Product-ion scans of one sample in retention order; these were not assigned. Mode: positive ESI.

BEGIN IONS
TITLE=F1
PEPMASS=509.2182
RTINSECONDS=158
177.0551 4
329.1109 4
347.1230 20
348.1266 9
451.2122 18
452.2275 7
509.2197 100
END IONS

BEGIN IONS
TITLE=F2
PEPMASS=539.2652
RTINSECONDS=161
149.0578 6
153.0958 5
209.0788 16
219.0999 10
301.1166 6
481.2607 8
539.2660 100
END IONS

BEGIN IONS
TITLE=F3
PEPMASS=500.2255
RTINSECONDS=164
91.0558 7
93.0695 10
110.0970 13
145.0242 10
177.0540 17
500.2280 100
END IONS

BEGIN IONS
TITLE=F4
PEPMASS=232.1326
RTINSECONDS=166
91.0565 4
93.0716 12
105.0352 10
106.0372 3
110.0975 32
111.1013 4
232.1325 100
END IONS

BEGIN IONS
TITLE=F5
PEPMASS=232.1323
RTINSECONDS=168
91.0558 12
93.0731 9
94.0754 5
105.0335 9
110.0970 29
111.0988 5
232.1325 100
END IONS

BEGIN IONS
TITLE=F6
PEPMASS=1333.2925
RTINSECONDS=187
287.0548 100
288.0571 13
535.1052 4
667.1506 16
668.1527 5
END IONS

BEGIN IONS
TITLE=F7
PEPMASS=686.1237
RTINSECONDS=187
287.0539 100
288.0547 14
289.0562 5
309.0366 19
325.0006 6
343.0118 6
361.0199 9
379.0311 7
403.0332 4
547.0797 4
END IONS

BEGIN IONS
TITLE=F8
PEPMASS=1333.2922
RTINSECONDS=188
287.0543 100
288.0577 16
535.1072 4
667.1494 14
END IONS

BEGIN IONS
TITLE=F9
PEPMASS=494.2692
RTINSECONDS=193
133.0876 12
166.0925 6
177.1087 6
491.2633 11
491.7620 6
492.7599 5
494.2681 100
END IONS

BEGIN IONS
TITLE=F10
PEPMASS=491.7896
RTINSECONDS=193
133.0868 100
144.0755 59
166.0921 73
177.0522 69
188.1027 55
481.2512 44
END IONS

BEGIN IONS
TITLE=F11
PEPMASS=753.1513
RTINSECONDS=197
163.0372 5
177.0520 10
207.0634 9
287.0530 100
288.0563 11
END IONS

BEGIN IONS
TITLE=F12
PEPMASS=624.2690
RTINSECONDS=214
287.0530 16
289.0514 10
331.9516 5
393.9692 7
475.9926 6
477.9893 8
540.0043 17
558.0149 8
622.0294 100
END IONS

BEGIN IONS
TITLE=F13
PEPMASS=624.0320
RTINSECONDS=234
477.9871 5
540.0074 13
558.0145 4
622.0293 100
624.0313 5
END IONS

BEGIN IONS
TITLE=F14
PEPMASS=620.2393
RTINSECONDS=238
289.9453 15
351.9579 13
393.9689 26
413.9729 25
415.9689 14
455.9873 22
475.9903 19
477.9896 24
540.0047 100
558.0148 40
END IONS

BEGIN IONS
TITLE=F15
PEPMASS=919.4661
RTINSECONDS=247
145.0282 12
177.0541 100
178.0569 12
231.0659 5
247.0591 4
305.0995 21
306.1058 6
323.1105 13
END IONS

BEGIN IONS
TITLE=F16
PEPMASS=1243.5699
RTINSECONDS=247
129.0568 6
145.0271 5
145.0992 7
177.0544 100
178.0584 14
231.0642 11
247.0616 6
305.1006 57
306.1055 11
323.1111 27
END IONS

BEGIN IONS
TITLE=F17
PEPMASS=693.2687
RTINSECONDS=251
177.0537 100
178.0569 12
201.0049 12
219.0169 15
261.0266 43
279.0361 61
305.0995 28
321.0477 15
389.0375 20
489.2504 15
END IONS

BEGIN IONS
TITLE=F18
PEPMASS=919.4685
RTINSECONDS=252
129.0560 5
145.0293 6
177.0538 100
178.0573 10
305.0998 18
323.1112 13
677.9758 4
789.9809 10
END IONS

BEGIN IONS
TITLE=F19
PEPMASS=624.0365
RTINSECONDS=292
393.9697 5
413.9798 4
475.9916 4
477.9879 9
540.0041 20
558.0163 6
622.0294 100
END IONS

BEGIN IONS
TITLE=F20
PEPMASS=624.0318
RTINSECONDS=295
475.9913 5
477.9862 6
540.0067 12
558.0165 6
622.0294 100
END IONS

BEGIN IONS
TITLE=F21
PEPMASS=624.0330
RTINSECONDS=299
351.9587 4
475.9945 5
477.9876 7
540.0025 17
558.0136 8
622.0295 100
END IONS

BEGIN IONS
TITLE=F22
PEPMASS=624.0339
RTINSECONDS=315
331.9519 5
413.9724 4
455.9886 4
477.9875 6
540.0059 16
558.0195 6
622.0287 100
END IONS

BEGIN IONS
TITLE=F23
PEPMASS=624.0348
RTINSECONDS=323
477.9877 4
540.0056 11
558.0135 6
622.0292 100
END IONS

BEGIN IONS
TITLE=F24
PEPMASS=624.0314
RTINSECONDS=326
393.9705 4
475.9910 5
477.9870 7
540.0052 12
558.0170 5
622.0286 100
END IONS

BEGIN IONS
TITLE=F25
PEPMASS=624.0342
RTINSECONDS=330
331.9526 6
393.9668 5
455.9875 6
475.9928 6
477.9883 5
540.0062 18
558.0170 6
622.0287 100
END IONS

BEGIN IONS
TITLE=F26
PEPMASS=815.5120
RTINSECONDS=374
729.4120 3
815.5112 100
END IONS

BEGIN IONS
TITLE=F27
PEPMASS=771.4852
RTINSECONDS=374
685.3655 4
771.4850 100
END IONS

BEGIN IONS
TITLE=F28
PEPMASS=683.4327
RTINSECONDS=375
597.3303 4
683.4327 100
END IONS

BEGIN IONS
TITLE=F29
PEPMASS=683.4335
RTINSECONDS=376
683.4334 100
END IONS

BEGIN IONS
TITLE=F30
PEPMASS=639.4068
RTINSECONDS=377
553.2908 2
639.4076 100
END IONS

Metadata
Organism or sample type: Capsicum annuum
MS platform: maXis
Preparation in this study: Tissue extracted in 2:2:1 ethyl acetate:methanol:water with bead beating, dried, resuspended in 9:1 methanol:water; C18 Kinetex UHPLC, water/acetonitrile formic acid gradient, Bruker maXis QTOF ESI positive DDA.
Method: maXis QTOF, C18, positive mode
Material: stem
Title: 3D Nightshade MaXis
Tags: Plant, Metabolomics, Untargeted Metabolomics, Nightshade
